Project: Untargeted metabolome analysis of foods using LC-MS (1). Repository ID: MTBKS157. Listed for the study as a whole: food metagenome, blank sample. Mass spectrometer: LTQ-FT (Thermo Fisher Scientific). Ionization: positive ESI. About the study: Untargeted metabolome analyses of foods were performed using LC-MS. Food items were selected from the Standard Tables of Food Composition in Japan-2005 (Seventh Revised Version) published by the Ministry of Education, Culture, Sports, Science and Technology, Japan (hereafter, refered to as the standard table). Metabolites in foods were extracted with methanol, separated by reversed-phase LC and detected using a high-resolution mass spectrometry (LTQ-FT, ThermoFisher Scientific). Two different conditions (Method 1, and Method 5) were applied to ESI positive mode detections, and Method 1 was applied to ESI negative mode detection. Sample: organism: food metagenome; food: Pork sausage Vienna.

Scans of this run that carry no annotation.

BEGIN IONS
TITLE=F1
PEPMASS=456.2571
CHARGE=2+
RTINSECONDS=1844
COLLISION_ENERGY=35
700.4783 9
699.4919 24
659.4171 20
658.4521 77
603.5016 7
602.4457 42
561.4076 3
540.6742 3
505.4377 18
470.1936 3
447.6090 13
446.7548 6
408.2722 3
407.4375 21
399.0042 100
387.2935 3
384.1561 3
350.4457 39
310.2204 38
254.1720 28
213.1514 7
195.1244 3
END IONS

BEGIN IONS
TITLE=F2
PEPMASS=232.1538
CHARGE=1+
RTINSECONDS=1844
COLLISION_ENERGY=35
215.1284 2
212.0257 2
191.9316 9
174.0659 100
172.9627 45
144.9757 2
84.8779 33
END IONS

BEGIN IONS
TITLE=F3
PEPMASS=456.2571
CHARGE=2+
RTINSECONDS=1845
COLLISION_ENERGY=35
700.5356 7
699.5499 26
660.4790 3
659.4500 29
658.4708 72
611.8018 3
603.4630 7
602.3946 47
506.4825 4
505.4850 27
449.4594 4
447.6528 17
407.2604 14
399.8473 6
398.9602 100
351.4141 5
350.4199 25
311.2514 5
310.1514 22
255.1913 6
254.1664 45
213.2130 6
END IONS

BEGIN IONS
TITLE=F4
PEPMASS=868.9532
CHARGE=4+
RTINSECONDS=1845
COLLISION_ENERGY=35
1996.2992 3
1991.1881 11
1990.1727 19
1985.7299 10
1981.1697 2
1972.5287 3
1970.7252 4
1928.1550 2
1917.1663 6
1835.8524 13
1097.7375 38
1096.9913 10
1065.8229 2
1064.9659 14
1033.6425 2
1032.8368 5
847.6711 3
824.6326 2
823.4272 100
819.1194 2
775.6672 2
774.8733 4
END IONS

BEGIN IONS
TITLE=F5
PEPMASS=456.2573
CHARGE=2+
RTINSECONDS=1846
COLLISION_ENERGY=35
700.6783 7
699.6260 18
659.5097 23
658.4553 69
616.3640 2
603.4887 15
602.4366 42
561.2690 6
519.6592 3
506.3981 5
505.3952 21
447.6686 17
407.2478 12
398.9385 100
350.5184 32
319.0008 3
311.1917 2
310.2517 26
255.2313 3
254.1267 42
213.1114 6
195.0351 5
END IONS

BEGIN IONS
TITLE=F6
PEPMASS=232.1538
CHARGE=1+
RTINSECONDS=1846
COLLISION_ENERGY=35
224.0746 1
214.9449 5
191.7783 11
187.2101 2
173.9773 100
172.9678 35
169.0644 3
155.8334 3
155.1599 2
145.0420 3
143.9537 2
129.1093 1
85.8641 21
84.8898 25
END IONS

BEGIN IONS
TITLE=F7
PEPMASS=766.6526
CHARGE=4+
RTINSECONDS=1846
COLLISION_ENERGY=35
1998.5784 84
1990.3972 96
1984.5228 43
1973.5734 24
1965.9767 31
1964.2574 20
1963.3073 46
1959.0667 25
1952.0133 44
1946.2649 36
1941.7653 46
1938.3094 100
1914.9933 47
1903.1102 33
1881.9196 17
1873.6361 21
957.9079 79
919.8190 24
919.0722 54
862.8583 18
714.5126 18
689.8878 19
END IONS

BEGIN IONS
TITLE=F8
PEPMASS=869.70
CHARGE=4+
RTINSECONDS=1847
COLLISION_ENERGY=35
1996.3069 5
1994.5613 14
1993.1843 8
1979.9706 5
1975.3876 7
1970.9662 89
1965.7532 8
1961.3043 8
1947.0891 6
1945.3549 12
1883.5482 10
1880.6471 5
1833.3436 11
1674.2952 21
1098.3477 8
1097.4908 49
1065.7456 8
1065.0222 8
1032.7533 8
855.6513 5
823.5196 100
774.7460 6
END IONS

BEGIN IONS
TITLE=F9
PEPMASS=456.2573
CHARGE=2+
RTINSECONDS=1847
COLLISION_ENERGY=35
700.5162 14
699.5267 31
660.5804 4
659.5052 29
658.4173 97
603.4058 21
602.4843 54
520.1792 5
506.4948 5
505.3236 17
447.4541 12
408.3603 5
407.3625 21
399.4496 69
398.7787 100
351.4053 5
350.4413 38
310.2265 37
301.9910 8
255.1535 12
254.1862 50
213.1928 8
END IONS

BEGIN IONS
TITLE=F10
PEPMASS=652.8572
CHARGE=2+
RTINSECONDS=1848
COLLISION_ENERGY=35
1138.6785 11
1137.2802 49
1136.4553 26
1040.8562 14
995.7119 11
899.0281 39
757.8664 25
756.6415 50
755.4553 100
744.5403 12
674.0364 16
617.4565 22
595.4548 24
569.1112 33
551.3914 23
550.3282 89
547.0524 51
507.8737 11
498.4713 11
479.5618 11
407.3593 12
310.1216 27
END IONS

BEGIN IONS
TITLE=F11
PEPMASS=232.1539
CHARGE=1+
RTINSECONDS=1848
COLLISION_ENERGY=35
224.2254 2
217.9796 2
215.0991 10
212.2480 2
194.8700 1
174.0596 100
173.0076 37
145.8568 1
85.9785 9
84.9111 25
END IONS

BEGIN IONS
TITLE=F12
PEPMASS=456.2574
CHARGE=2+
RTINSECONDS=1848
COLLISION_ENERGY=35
700.5046 10
699.4127 18
660.4678 3
659.4943 19
658.4603 50
603.4481 14
602.4429 35
537.1428 3
506.4250 6
505.3553 20
450.0837 3
447.3525 12
408.4021 7
407.4092 12
399.9079 7
398.9190 100
350.4696 22
310.1650 16
302.2925 5
301.5979 4
255.2724 3
254.2175 34
END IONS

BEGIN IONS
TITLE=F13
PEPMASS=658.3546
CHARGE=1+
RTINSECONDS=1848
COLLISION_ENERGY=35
642.5935 2
640.5643 2
634.8364 7
625.0765 7
609.5604 2
579.4876 5
562.4178 3
561.4462 12
522.5123 1
512.4923 2
504.9676 2
504.3602 100
495.4703 3
493.2473 3
427.8488 2
406.9238 3
397.1594 3
396.2856 1
367.3073 2
310.1635 11
END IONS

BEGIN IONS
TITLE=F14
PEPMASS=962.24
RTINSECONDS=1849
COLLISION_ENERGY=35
916.0735 26
890.0191 100
878.3323 14
END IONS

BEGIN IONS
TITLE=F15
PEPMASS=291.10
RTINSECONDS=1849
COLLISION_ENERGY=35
274.1158 6
273.1207 57
255.0222 10
247.2345 2
245.1398 9
229.1296 7
227.0916 2
222.8275 2
188.0501 4
161.9572 100
144.9789 50
124.0027 6
END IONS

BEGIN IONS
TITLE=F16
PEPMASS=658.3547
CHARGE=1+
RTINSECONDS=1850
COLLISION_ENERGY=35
646.3116 7
640.2484 1
639.3345 5
633.6150 4
629.1041 7
622.8067 2
600.8088 4
592.4687 2
561.4101 4
553.4636 3
543.8467 3
543.1593 2
533.3662 2
529.1279 5
526.1812 2
504.4248 100
485.3294 2
464.2992 4
373.0976 1
351.3964 2
310.2590 18
201.1767 4
END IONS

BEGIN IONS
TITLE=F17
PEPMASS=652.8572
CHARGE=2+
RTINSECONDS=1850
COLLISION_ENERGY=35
1138.8081 6
1137.8081 8
1136.6116 17
996.6657 6
995.5906 13
899.7870 9
898.6706 29
756.5284 30
755.4813 100
720.9641 5
704.6742 7
644.5356 7
618.7289 7
617.9357 5
595.7308 34
568.9525 12
551.4651 14
550.4301 72
547.3029 6
479.7762 5
407.3841 14
310.1612 8
END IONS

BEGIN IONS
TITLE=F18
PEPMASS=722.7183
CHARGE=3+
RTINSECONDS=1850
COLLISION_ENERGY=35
1982.3552 18
1981.2499 31
1965.1776 30
1952.7644 39
1949.3129 18
1946.7219 31
1931.0214 100
1921.9384 61
1914.3947 29
1903.7562 24
1895.9711 18
1863.8744 50
1735.4924 29
1035.6882 37
999.8196 58
937.5813 19
712.8884 20
699.5006 21
615.2726 32
566.9329 34
518.5512 28
455.9813 23
END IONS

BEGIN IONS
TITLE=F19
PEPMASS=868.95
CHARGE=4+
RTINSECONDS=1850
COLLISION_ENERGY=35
1996.9216 6
1995.3636 5
1994.1521 13
1991.7382 18
1973.0143 11
1967.1492 12
1957.4630 14
1916.1910 6
1912.2980 5
1907.5927 6
1893.5375 10
1886.0222 4
1873.4200 9
1097.3171 51
1065.5238 4
1064.8890 10
1032.5083 7
905.7364 4
847.5106 7
823.2685 100
798.9200 3
774.6640 6
END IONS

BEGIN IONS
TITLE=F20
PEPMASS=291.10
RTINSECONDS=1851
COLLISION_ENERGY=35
282.8234 1
274.1343 9
273.1119 40
255.1155 13
245.1812 10
229.1733 2
228.0087 4
226.9283 2
188.0131 2
170.1699 2
161.9896 100
144.9018 52
124.1463 2
115.9773 2
END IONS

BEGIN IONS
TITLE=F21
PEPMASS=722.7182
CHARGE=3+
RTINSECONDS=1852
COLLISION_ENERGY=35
1997.9432 4
1993.3040 14
1991.3772 5
1974.3103 9
1967.9896 8
1966.1700 11
1964.9574 7
1963.8077 100
1963.0084 7
1942.0385 12
1936.0094 6
1926.7830 77
1919.9991 5
1903.5995 6
1900.6296 10
1884.1320 4
1798.7693 4
1000.7654 5
999.7471 14
699.5008 11
615.3922 6
518.4789 5
END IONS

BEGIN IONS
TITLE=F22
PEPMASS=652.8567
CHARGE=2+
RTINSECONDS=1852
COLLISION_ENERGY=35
1137.7153 10
1136.8188 37
1039.6652 8
996.0798 12
900.7424 8
899.7515 13
898.6064 31
774.5052 12
756.5637 71
755.4294 100
644.3130 12
635.9403 11
631.1649 8
617.5934 29
595.7938 21
569.7497 19
568.7567 11
551.2753 12
550.4563 96
547.4287 9
533.4138 21
382.4678 8
END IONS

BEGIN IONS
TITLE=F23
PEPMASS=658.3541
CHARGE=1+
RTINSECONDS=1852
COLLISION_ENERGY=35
649.9771 2
648.8781 4
646.3349 2
640.0101 1
626.0667 5
614.7723 2
601.2414 4
598.0803 6
595.3531 2
592.9571 8
576.8566 14
571.4345 2
561.5029 14
560.2856 2
552.8016 7
512.7565 2
504.4117 100
464.2878 7
446.2507 2
349.2320 2
310.2435 21
244.0374 3
END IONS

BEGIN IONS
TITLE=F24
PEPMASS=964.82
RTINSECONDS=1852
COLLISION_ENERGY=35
954.4223 100
932.1116 70
930.9423 100
929.0524 13
925.5338 12
846.7530 18
817.7822 8
627.1335 14
507.2630 32
END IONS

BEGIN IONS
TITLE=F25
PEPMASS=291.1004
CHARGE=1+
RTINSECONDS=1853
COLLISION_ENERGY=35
274.0401 6
273.0642 26
255.0088 10
245.2759 6
228.0182 3
187.9614 2
161.9855 100
148.1433 2
144.9098 58
124.0656 1
116.0555 1
END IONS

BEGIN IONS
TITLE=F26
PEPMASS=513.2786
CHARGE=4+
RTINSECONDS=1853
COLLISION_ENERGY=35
1999.8959 7
1997.8146 4
1992.7782 7
1989.4164 5
1975.9003 5
1960.5458 2
1959.2479 2
1949.1217 38
1937.3903 23
1820.0271 2
1752.0079 3
645.3864 4
639.6483 3
602.5479 5
596.2979 8
592.4041 2
563.9611 6
560.0511 2
488.9958 100
480.4809 2
479.7839 2
477.7266 2
END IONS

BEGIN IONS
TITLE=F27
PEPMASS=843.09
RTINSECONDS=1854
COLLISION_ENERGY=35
825.5347 5
821.0965 11
800.2053 100
789.4191 56
788.3358 12
785.1571 49
756.3159 5
745.6330 5
728.5768 14
727.6058 14
713.3026 13
707.5587 25
654.4331 11
619.4872 14
615.6459 29
565.3434 13
513.3437 3
430.1693 15
349.8928 5
END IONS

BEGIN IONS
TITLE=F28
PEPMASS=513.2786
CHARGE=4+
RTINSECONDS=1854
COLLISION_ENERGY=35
1998.5118 7
1996.6168 7
1994.8246 14
1992.8035 40
1992.1803 19
1988.5104 6
1985.5090 15
1979.3170 6
1972.6132 8
1966.6385 20
1960.3466 85
1958.2888 30
1957.0804 100
1936.0675 16
1932.7252 16
1931.4054 6
1930.4851 25
1884.5477 14
1881.8849 12
1858.7961 6
1806.7987 6
489.1702 41
END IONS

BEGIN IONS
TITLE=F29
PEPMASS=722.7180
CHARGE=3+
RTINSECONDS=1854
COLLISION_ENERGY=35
1992.2335 29
1984.0162 17
1983.2174 42
1981.6932 51
1976.0292 34
1963.1781 53
1961.5970 13
1959.5013 17
1958.1848 54
1950.7205 100
1946.1892 43
1941.9714 37
1931.9490 39
1915.3934 14
1896.3831 20
1879.3103 26
1852.9767 20
1852.0701 18
1000.0466 37
615.2408 16
531.7753 13
518.1381 24
END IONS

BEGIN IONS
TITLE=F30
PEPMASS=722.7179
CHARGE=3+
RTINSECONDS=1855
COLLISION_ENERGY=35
1995.2595 14
1994.3204 14
1992.5853 4
1990.6559 5
1981.4451 8
1979.0330 4
1976.2595 21
1972.9825 4
1964.7654 4
1960.4213 11
1956.3113 100
1948.8983 4
1933.0809 7
1888.2361 5
1883.5778 7
1829.7375 4
999.9555 23
567.4327 4
566.7952 10
518.6182 7
469.9943 4
421.3960 5
END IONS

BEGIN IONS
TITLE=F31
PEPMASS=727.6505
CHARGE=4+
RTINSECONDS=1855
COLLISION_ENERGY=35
1999.8381 65
1996.5378 84
1984.3400 24
1971.9197 32
1962.1073 31
1957.4431 33
1920.9308 26
1097.4370 28
936.2648 32
931.8792 100
887.7761 35
880.5518 61
848.2433 24
783.3253 25
715.5692 44
699.0525 74
657.6180 44
656.9323 58
636.5167 41
624.5428 58
592.3580 64
559.8979 38
END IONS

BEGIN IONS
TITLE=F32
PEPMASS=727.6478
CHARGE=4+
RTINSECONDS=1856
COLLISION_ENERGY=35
1996.7209 44
1993.7499 27
1991.0717 100
1978.4470 11
1974.8424 9
1968.3196 15
1941.2365 11
1928.7987 11
1923.5598 37
1916.0066 8
1900.4144 6
1853.9427 8
1845.1476 6
1826.1740 22
1097.2607 6
932.3880 12
931.6265 15
783.5174 22
715.0089 6
698.8674 6
657.0784 8
624.7412 21
END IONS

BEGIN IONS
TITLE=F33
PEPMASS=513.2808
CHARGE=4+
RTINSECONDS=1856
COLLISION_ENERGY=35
1999.4192 20
1997.7786 4
1989.2947 3
1988.2141 2
1987.3832 2
1978.1995 3
1975.2843 5
1965.3372 2
1964.5668 3
1950.8710 2
1908.3585 3
1885.3004 2
1827.9423 2
623.4268 2
596.5707 2
564.3026 3
563.6803 3
559.2400 2
504.4807 2
491.6685 2
490.1105 6
489.0610 100
END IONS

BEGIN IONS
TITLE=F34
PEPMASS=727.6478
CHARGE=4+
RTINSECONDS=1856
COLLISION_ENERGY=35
1992.7458 11
1989.4802 100
1988.1599 14
1986.0575 17
1975.1591 32
1971.0021 7
1955.1613 6
1951.2975 15
1904.4987 6
1097.4751 6
936.5615 6
932.8038 10
931.9218 29
881.0385 8
880.3501 5
848.3320 10
815.8676 6
783.6039 14
699.0164 8
657.4068 11
624.7312 8
592.2530 6
END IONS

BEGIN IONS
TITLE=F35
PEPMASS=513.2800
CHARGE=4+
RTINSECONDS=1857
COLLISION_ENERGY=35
1999.9781 20
1997.7557 14
1996.4695 2
1994.3671 75
1987.4993 16
1984.8136 6
1978.6244 4
1976.1887 4
1972.3186 7
1962.1552 12
1936.0114 12
1926.5730 13
1917.4221 9
1907.8055 4
1898.8580 9
1879.6725 19
1873.6160 4
1628.5941 3
564.1836 3
489.1076 100
470.3638 4
448.0436 3
END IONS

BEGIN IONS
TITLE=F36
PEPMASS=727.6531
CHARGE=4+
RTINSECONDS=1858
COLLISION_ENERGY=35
1992.5927 100
1974.9882 21
1970.9315 21
1966.6608 22
1956.3925 22
1951.5267 28
1946.7570 28
932.0549 89
880.7268 26
848.2357 24
815.7866 27
784.0049 30
783.3298 26
715.4457 21
699.1664 35
657.2072 34
636.6212 20
625.3326 17
624.6506 32
612.1266 24
592.2647 23
560.1129 19
END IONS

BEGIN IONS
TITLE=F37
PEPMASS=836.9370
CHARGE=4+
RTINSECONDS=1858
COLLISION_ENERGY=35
1992.7030 12
1989.2961 16
1986.3392 10
1978.7716 10
1976.7614 37
1966.4059 22
1952.3156 10
1944.1052 8
1940.3914 18
1933.4462 47
1923.9589 53
1902.9567 43
1901.0222 7
1896.3409 14
1888.1101 21
1840.4122 8
1055.4760 11
1054.6490 60
1046.2046 14
1045.3296 13
990.2656 8
791.4645 100
END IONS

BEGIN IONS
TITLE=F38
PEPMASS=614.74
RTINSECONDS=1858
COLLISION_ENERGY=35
606.4296 23
605.4504 18
604.6862 59
603.9449 47
599.4167 41
597.5289 13
591.4450 45
583.2979 89
578.8348 17
575.9026 57
573.8926 36
572.7245 42
560.9067 100
549.6011 57
530.9752 42
514.4395 15
496.5784 17
494.4829 18
476.2550 14
462.4217 15
426.0258 22
418.8890 13
END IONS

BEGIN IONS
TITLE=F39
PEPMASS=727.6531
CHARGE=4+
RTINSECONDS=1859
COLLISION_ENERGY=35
1998.7628 42
1956.0912 12
1951.0402 7
1937.7063 100
1097.2965 12
936.2213 7
931.9568 63
887.5682 10
880.5964 36
848.3328 16
815.8717 24
783.4670 26
716.4109 7
715.4308 14
698.9760 16
657.0209 17
636.3055 9
624.8771 26
611.8367 12
592.8877 9
592.1797 16
560.0742 14
END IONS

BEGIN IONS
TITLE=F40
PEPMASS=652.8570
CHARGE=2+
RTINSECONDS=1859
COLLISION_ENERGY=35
1136.7476 42
995.5714 15
899.6639 15
898.5144 26
865.2425 13
792.8499 21
760.5419 19
756.5392 28
755.4588 100
754.1172 15
738.3727 19
640.4095 22
629.8917 16
617.6592 40
605.3709 12
596.2130 13
595.4894 35
569.2115 46
551.5134 19
550.3737 77
547.6707 14
407.3486 14
END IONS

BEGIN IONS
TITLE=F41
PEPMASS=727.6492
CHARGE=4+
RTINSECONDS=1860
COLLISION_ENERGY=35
1996.8934 12
1991.9369 36
1990.9144 40
1990.0040 100
1986.8199 18
1984.5676 91
1981.5096 25
1967.8987 67
1961.0963 15
1952.4398 13
1951.4252 13
1942.7493 99
1934.6749 6
1911.6085 9
1909.7186 11
1854.0657 65
1765.8553 20
932.0147 13
783.7252 18
699.4063 17
624.8736 9
592.6175 12
END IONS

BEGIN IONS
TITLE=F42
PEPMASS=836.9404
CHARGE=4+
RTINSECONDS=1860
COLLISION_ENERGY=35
1988.9852 11
1982.3132 11
1977.6715 5
1971.0050 11
1966.2770 3
1963.2595 11
1944.2736 7
1938.0829 3
1924.5128 9
1901.3962 35
1881.0419 3
1869.1394 5
1814.5798 4
1797.2809 3
1055.6205 5
1054.7378 43
1022.8464 10
1022.1523 12
1013.0457 6
993.8045 3
989.7410 4
791.4081 100
END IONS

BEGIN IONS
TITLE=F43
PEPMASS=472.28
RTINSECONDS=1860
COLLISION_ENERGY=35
462.8908 1
457.7144 1
456.0233 1
455.3382 3
454.3437 14
452.4959 2
436.0778 1
434.2841 1
420.0366 3
409.3451 1
397.3681 1
393.0585 3
391.0053 2
368.1677 2
360.7285 1
353.2252 100
347.3491 2
339.3448 2
325.2413 25
254.0518 17
END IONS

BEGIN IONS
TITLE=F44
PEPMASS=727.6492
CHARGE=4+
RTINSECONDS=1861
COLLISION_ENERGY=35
1993.1554 54
1990.7377 51
1988.7732 68
1987.1241 15
1979.6664 100
1971.8567 24
1968.7297 24
1931.4344 18
1889.8625 66
1774.9519 14
936.5503 20
931.9330 61
880.8132 22
815.7378 12
783.2526 17
715.5124 14
708.8076 22
698.9599 32
657.1099 52
624.7284 27
612.1496 20
559.7070 11
END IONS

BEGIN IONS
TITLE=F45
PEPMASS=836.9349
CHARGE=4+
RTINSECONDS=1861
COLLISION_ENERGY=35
1997.4393 33
1994.8844 31
1989.5959 25
1988.7950 7
1985.4534 8
1984.1698 36
1968.7223 12
1965.0109 4
1945.0873 7
1911.9459 5
1906.2981 5
1851.9841 4
1844.6473 3
1835.5619 7
1054.8604 70
1022.5720 21
1013.3791 3
990.1041 3
815.4048 5
792.4271 3
791.4061 100
743.1171 5
END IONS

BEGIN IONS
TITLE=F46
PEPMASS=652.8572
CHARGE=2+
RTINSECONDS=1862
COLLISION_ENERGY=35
1137.5320 23
1136.7448 19
995.6299 14
898.6171 10
788.5403 13
759.6526 12
756.5314 63
755.4926 100
738.5637 49
644.2835 12
626.4771 12
622.9078 12
618.0223 15
615.4662 10
596.0403 13
595.4034 22
569.4141 19
551.3506 17
550.4736 89
547.8400 8
547.2093 25
310.9032 10
END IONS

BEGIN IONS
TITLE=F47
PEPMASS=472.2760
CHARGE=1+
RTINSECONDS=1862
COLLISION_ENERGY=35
464.4718 1
461.0203 3
455.4774 2
454.2741 18
449.9988 1
440.1426 1
438.0003 2
429.3124 1
427.6926 1
353.2125 100
325.2586 25
308.2124 4
254.0664 12
END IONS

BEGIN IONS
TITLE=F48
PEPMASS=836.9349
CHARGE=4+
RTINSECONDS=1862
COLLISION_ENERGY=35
1998.9825 2
1987.9003 3
1986.8480 8
1982.7474 10
1981.0587 7
1950.0822 3
1939.1276 2
1926.6199 7
1887.6053 12
1848.1852 3
1748.6842 10
1054.7358 51
1045.7073 3
1022.7870 6
1022.0975 14
1012.9173 3
994.4009 2
990.0452 3
819.0297 2
815.2820 3
791.4723 100
790.8475 4
END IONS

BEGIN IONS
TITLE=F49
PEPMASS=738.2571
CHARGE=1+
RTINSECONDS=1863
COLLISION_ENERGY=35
728.8156 18
723.6112 5
721.2979 12
720.1226 25
717.7400 7
711.1124 7
707.7341 8
703.1561 6
702.0292 16
662.2028 5
649.0888 12
617.3170 11
609.4002 11
600.2819 5
598.8915 4
589.1840 100
572.1503 6
571.1843 9
538.1072 5
522.2846 9
460.1157 12
424.3970 7
END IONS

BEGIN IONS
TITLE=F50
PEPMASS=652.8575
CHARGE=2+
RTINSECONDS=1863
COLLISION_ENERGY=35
1137.6785 17
1136.7629 24
996.6811 10
995.5889 15
899.5942 10
898.5060 32
788.5294 8
756.5380 30
755.4724 100
741.1076 13
738.6559 10
730.5246 8
724.5254 9
723.8770 13
617.5208 21
595.5519 26
569.1235 27
551.4626 14
550.3741 93
407.3553 14
394.1688 8
310.1529 11
END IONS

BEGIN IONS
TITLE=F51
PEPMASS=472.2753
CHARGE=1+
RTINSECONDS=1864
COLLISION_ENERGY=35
464.2394 2
463.2663 1
461.3555 2
454.3058 20
444.2475 1
409.2564 2
353.1199 100
325.2460 25
308.0620 2
254.1735 12
226.1277 2
END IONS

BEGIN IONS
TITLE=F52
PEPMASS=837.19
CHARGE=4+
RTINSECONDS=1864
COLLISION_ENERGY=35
1981.3827 3
1974.3318 7
1965.5592 1
1963.7009 1
1951.3615 2
1867.2767 4
1763.3607 1
1054.6426 52
1053.9708 1
1045.4031 3
1022.3661 19
1012.9127 5
993.9075 2
990.0339 4
984.1221 2
957.7787 2
815.5320 3
793.2416 1
792.1452 4
791.3011 100
786.6745 1
742.5895 2
END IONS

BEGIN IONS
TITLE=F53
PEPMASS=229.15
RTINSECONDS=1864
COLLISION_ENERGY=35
219.9221 1
211.1253 6
183.1113 3
146.8914 1
115.9427 100
85.9899 2
69.9130 4
END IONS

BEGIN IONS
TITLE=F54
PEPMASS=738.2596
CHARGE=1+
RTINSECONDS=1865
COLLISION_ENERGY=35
720.2432 38
718.3250 17
712.4816 13
703.3494 4
701.9584 9
694.4896 14
687.9182 14
684.4276 11
609.1697 23
600.3666 4
591.4106 6
589.2896 100
572.2924 4
571.1014 3
568.0759 4
553.4726 7
460.0492 19
442.1879 4
424.4004 8
388.9887 7
379.1183 5
258.0308 4
END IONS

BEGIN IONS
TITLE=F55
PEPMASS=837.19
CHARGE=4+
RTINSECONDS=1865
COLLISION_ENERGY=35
1999.2264 4
1989.2600 11
1985.4192 36
1983.2767 2
1967.2372 4
1963.8290 2
1948.8284 5
1921.3566 5
1917.5408 2
1905.4381 5
1770.5417 8
1054.6733 48
1045.4799 2
1022.3423 17
1012.9791 2
990.6395 2
990.0374 2
863.5145 2
815.5821 5
792.3996 4
791.3398 100
742.6833 2
END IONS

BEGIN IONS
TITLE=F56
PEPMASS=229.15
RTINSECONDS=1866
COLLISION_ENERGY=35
211.0009 6
183.1380 2
146.9556 1
115.9264 100
85.9297 3
69.9930 4
END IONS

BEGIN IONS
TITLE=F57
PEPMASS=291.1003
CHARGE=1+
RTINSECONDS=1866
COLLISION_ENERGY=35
283.1823 3
275.1251 12
274.1241 16
273.1716 7
256.1125 3
255.0374 1
250.3121 2
246.2868 3
245.2224 1
229.0866 4
206.0640 1
163.0183 74
161.9934 100
148.0573 1
145.9411 40
144.8962 47
END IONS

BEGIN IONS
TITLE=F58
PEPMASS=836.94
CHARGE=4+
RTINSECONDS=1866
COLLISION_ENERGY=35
1995.5940 1
1993.3635 3
1990.3972 2
1989.4255 3
1982.1654 4
1974.4110 10
1966.1102 2
1932.9100 3
1904.9583 2
1891.5477 2
1880.7249 2
1054.5878 50
1045.3264 3
1022.1736 19
1013.1653 3
1012.5106 2
990.0129 4
819.6660 2
808.2606 3
792.1711 2
791.2707 100
742.7501 5
END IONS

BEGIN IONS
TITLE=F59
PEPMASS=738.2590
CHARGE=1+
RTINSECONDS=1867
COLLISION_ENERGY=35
728.4859 15
722.8286 6
720.2392 21
717.6869 9
702.0917 18
692.8928 20
689.0692 2
686.7271 5
681.1647 4
677.2109 15
671.9940 15
655.1203 3
653.4100 3
639.5096 23
609.2715 34
589.2879 100
571.5236 12
535.7431 10
519.4860 7
510.2464 3
464.6542 2
330.8573 4
END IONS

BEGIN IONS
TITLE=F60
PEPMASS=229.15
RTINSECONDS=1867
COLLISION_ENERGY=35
219.7481 2
211.0968 3
183.1834 3
142.0975 2
115.9769 100
85.9399 3
69.9196 5
END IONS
